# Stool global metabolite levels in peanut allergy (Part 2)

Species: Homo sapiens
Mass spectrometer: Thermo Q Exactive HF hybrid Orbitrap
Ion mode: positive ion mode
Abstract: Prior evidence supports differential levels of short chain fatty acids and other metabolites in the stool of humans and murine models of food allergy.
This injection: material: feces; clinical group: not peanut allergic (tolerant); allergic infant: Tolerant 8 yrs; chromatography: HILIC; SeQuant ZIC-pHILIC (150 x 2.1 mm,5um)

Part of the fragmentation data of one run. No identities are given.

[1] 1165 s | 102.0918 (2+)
56.0502 2
57.0707 15
67.0550 29
76.4209 2
76.4436 2
76.5724 3
77.9336 2
79.9266 2
80.0195 2
83.5506 3
83.6253 2
83.7911 2
84.0813 20
85.0655 100
86.3623 2
87.6739 2
96.2225 2
102.0919 41

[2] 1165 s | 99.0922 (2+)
54.1282 2
55.0551 27
56.0503 6
58.9366 2
70.6956 2
71.0610 2
76.0533 2
76.0679 2
76.1259 2
79.4812 2
79.6193 2
82.0658 67
83.2578 2
83.3893 2
87.1108 2
96.2269 2
99.0922 100
107.8795 2

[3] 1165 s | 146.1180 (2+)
58.9334 4
67.0548 20
72.0817 5
75.8850 3
79.2419 4
79.3999 4
82.8839 3
82.9957 3
86.7515 3
90.9640 4
91.0548 18
93.0705 54
95.0501 3
100.0767 3
111.0807 41
129.0914 16
146.1176 100
159.0626 4

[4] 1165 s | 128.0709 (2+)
55.0551 18
73.4011 2
73.4280 2
76.5276 2
76.5550 2
76.6532 2
76.6580 2
79.9896 2
80.0695 2
80.1128 2
82.0658 100
83.6871 2
100.0763 2
107.8771 2
110.0973 7
121.7841 2
128.0708 59
130.9561 2

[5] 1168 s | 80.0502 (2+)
53.0394 2
80.0502 100
96.0447 1

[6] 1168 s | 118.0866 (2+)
54.1243 3
55.0551 21
56.0504 4
59.0501 3
70.2945 3
70.3258 3
72.0815 100
76.4687 3
76.5419 3
76.5726 4
77.9408 3
86.3593 3
91.8621 3
96.2247 3
100.0765 3
101.0602 16
118.0865 3
131.4946 3

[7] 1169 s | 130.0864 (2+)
56.0503 4
70.0659 2
84.0815 100
130.0864 43

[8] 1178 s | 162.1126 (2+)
54.1250 3
67.0550 4
73.8373 4
77.1589 4
77.9407 3
79.0549 81
81.0706 64
83.0499 5
85.0655 18
91.0550 9
96.2230 4
109.0650 25
127.0756 54
144.1021 9
145.0865 26
154.1169 3
162.1127 100
184.4780 3

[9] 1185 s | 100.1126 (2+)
52.5100 3
55.0551 57
56.0504 5
67.8668 4
70.6971 3
70.7283 4
70.7902 3
73.0810 3
76.7533 4
76.9080 3
77.0131 4
77.9388 4
80.3621 4
80.8009 4
83.0863 100
100.1124 32
107.8723 6
107.8812 4

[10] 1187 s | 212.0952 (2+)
58.0660 4
59.0501 1
72.0815 4
88.0762 1
90.0921 3
123.0113 3
168.0689 1
212.0952 100

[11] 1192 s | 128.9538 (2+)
62.9825 23
70.0663 3
76.3202 4
79.7282 4
83.0687 4
83.3837 6
83.4071 3
83.4120 3
83.4218 3
84.0815 12
91.5402 3
91.6684 3
91.7041 4
96.0601 5
100.9170 3
107.8682 3
121.7689 4
128.9537 100

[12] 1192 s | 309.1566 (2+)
58.0660 3
70.4051 2
76.7454 2
76.7645 2
83.9839 2
107.8669 2
129.0265 3
153.4189 2
159.0456 2
173.0525 5
181.0497 8
202.5893 7
225.0758 25
231.0654 2
275.0918 18
279.6203 100
309.1570 97
334.1667 2

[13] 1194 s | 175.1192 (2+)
60.0565 38
70.0659 89
73.8310 3
76.9326 2
77.0788 2
84.2544 2
88.2158 2
107.8681 2
112.0873 3
116.0709 34
119.1158 2
121.7736 2
130.0975 11
153.9747 2
154.0033 2
157.1090 3
158.0921 21
175.1192 100

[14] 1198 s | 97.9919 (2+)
56.9656 100
58.9248 2
60.5935 3
64.4029 3
67.7753 3
70.5105 3
70.5881 3
70.6965 3
73.5186 2
73.5374 4
73.6371 2
73.7398 2
92.2299 3

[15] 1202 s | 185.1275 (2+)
64.0509 33
73.7437 2
75.0763 71
76.9431 1
77.0239 2
77.0594 2
77.0920 2
80.4853 2
84.1098 2
84.2264 2
86.3585 2
96.2228 2
120.0956 1
122.0847 25
138.1057 10
167.1038 13
167.1166 3
185.1274 100

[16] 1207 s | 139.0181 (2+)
56.9656 100
70.4402 10
70.5058 11
73.4692 10
73.5150 12
76.6971 14
76.7460 12
83.8263 11
83.8321 10
83.8589 10
86.3592 11
87.7758 11
91.9977 12
96.2213 10
97.9926 10
107.8743 12
121.7797 13
131.8293 10

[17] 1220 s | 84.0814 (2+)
55.0552 2
56.0504 17
67.0551 2
84.0815 100

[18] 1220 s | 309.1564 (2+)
58.0660 3
59.0739 2
70.5324 2
76.7805 2
80.2571 2
83.7330 2
129.0263 2
153.4344 2
173.0527 3
181.0502 9
202.5894 8
225.0764 21
231.0654 3
275.0912 16
279.6203 93
300.3190 7
309.1571 100
334.1651 3

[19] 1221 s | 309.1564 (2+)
59.0741 1
73.2026 1
76.3148 1
76.4207 2
79.8559 1
83.5010 1
83.5873 1
96.2216 1
129.0262 4
173.0524 4
181.0497 5
202.5894 4
225.0758 19
231.0650 2
275.0910 13
279.6203 71
309.1570 100
334.1647 3

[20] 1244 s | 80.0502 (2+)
53.0396 1
80.0502 100

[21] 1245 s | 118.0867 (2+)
55.0552 20
56.0503 3
61.4813 2
70.6407 3
70.6550 2
70.6893 3
72.0816 100
73.6824 3
76.8344 3
76.9191 4
77.0151 3
77.6351 3
83.8957 3
86.3544 4
92.2771 3
101.0601 10
107.8680 3
118.0863 5

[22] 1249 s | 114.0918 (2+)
55.0550 1
58.9335 1
69.0707 5
70.5810 1
76.8524 1
76.9056 1
79.0550 5
80.3088 1
83.9411 1
86.0606 1
86.3619 1
96.0813 4
96.2226 1
97.0657 2
107.8757 1
114.0917 100
122.6563 1
132.8579 1

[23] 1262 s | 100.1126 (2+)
55.0551 52
56.0504 4
58.9303 3
67.3911 3
70.1627 3
70.2014 3
70.2439 3
73.1401 3
73.1858 3
73.2187 3
76.4630 4
77.9345 3
83.0863 100
83.5743 4
87.4759 3
96.2191 4
100.1126 29
106.3821 3

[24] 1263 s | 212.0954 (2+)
58.0660 5
59.0500 1
70.0661 1
72.0815 4
88.0764 2
90.0921 3
123.0115 3
168.0689 1
212.0952 100

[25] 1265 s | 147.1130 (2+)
58.9320 7
64.4111 7
70.5109 7
73.5242 7
73.5448 7
76.9276 6
80.1966 7
80.2024 7
80.2626 6
80.3646 7
84.0816 100
92.0675 6
96.2182 8
99.9444 6
118.6668 6
121.7759 7
130.0867 44
153.6640 10

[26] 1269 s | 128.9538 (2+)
54.1207 3
62.9825 22
70.4459 3
70.4799 2
70.6889 3
73.4969 3
76.7002 3
76.7044 3
76.7275 3
77.9352 2
80.1466 3
83.8310 4
83.8749 2
87.7754 2
92.1571 3
107.8626 2
128.9538 100
131.7409 2

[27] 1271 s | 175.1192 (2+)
60.0565 37
70.0659 83
70.4773 2
72.0816 3
73.4435 2
76.7382 2
76.7903 2
76.8347 2
76.8620 2
76.8706 2
80.2112 2
80.2394 2
87.9327 2
116.0710 29
130.0980 12
153.7305 2
158.0927 12
175.1191 100

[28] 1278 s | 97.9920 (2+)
56.9657 100
58.9295 3
64.4084 3
70.3565 3
70.3685 3
70.3856 3
70.3897 3
70.3993 3
70.4923 3
70.5259 3
73.4143 3
73.4249 3
73.5642 3
76.6147 3
76.6295 3
76.6383 5
83.7476 3
83.7626 4

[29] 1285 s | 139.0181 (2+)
56.9657 100
65.8915 7
67.5763 7
70.5334 7
73.4698 8
73.5104 7
73.5708 7
73.5867 9
76.8039 9
76.8206 8
77.9416 9
80.2595 7
92.1061 9
96.6534 8
107.8734 10
121.7808 8
131.6905 8
140.7874 7

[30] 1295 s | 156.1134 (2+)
58.0660 1
69.0457 1
70.0659 22
72.8624 1
76.1613 1
77.9397 1
79.6496 1
83.0609 1
83.2339 1
83.2422 1
83.3127 1
83.3195 1
95.0608 2
96.2219 1
107.8790 1
110.0716 5
138.1028 17
156.1134 100
